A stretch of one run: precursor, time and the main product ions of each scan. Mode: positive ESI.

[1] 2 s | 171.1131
productMz <- c(55.0543, 57.0575, 72.0447, 83.0851, 84.0810, 89.0706, 98.0960, 108.0805, 125.1077, 154.0867, 171.1135)
rel_int <- c(9, 11, 28, 3, 10, 12, 2, 9, 100, 3, 76)

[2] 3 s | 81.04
productMz <- c(53.9977, 54.0343, 78.9719)
rel_int <- c(36, 100, 2)

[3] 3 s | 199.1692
productMz <- c(53.0023, 55.0544, 57.0700, 69.0701, 71.0492, 83.0851, 111.1165, 158.1530)
rel_int <- c(10, 16, 2, 100, 3, 3, 67, 5)

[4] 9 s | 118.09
productMz <- c(51.9275, 58.0652, 59.0730, 73.9008)
rel_int <- c(12, 100, 72, 13)

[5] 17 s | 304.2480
productMz <- c(53.0024, 55.0548, 69.0700, 111.1164, 199.1685)
rel_int <- c(6, 11, 89, 100, 11)

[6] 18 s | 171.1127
productMz <- c(55.0545, 57.0574, 72.0446, 83.0851, 84.0809, 89.0707, 108.0804, 112.0757, 125.1076, 142.0865, 154.0866, 171.1134)
rel_int <- c(11, 12, 23, 3, 8, 10, 7, 2, 100, 2, 4, 75)

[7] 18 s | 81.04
productMz <- c(51.9296, 53.9978, 54.0343, 55.9873)
rel_int <- c(2, 45, 100, 2)

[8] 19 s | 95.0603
productMz <- c(53.9978, 54.0343, 67.0294, 68.0496, 95.0601)
rel_int <- c(100, 84, 3, 9, 48)

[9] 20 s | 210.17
productMz <- c(53.0026, 57.0340, 59.0494, 60.0116, 89.0643, 117.0906, 128.9542, 168.0761, 193.1425)
rel_int <- c(2, 2, 100, 2, 2, 15, 3, 10, 3)

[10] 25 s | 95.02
productMz <- c(53.9978, 54.0343, 68.0491)
rel_int <- c(100, 70, 9)

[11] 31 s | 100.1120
productMz <- c(55.0547, 58.0290, 83.0492, 83.0851, 100.1125)
rel_int <- c(100, 29, 21, 76, 26)

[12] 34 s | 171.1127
productMz <- c(55.0547, 57.0578, 72.0444, 83.0858, 84.0810, 89.0706, 108.0804, 125.1075, 126.0916, 171.1132)
rel_int <- c(8, 14, 26, 2, 8, 13, 8, 100, 3, 77)

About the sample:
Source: Homo sapiens
Acquired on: Q Exactive
Study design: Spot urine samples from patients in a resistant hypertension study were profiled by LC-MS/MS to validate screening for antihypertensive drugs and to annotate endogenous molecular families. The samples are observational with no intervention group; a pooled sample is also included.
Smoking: NonSmoker
Material: urine
Method: pHILIC, Q Exactive, positive mode MS/MS
Extract: chloroform/methanol/water (1:3:1)
Clinical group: resistant hypertension patients
Data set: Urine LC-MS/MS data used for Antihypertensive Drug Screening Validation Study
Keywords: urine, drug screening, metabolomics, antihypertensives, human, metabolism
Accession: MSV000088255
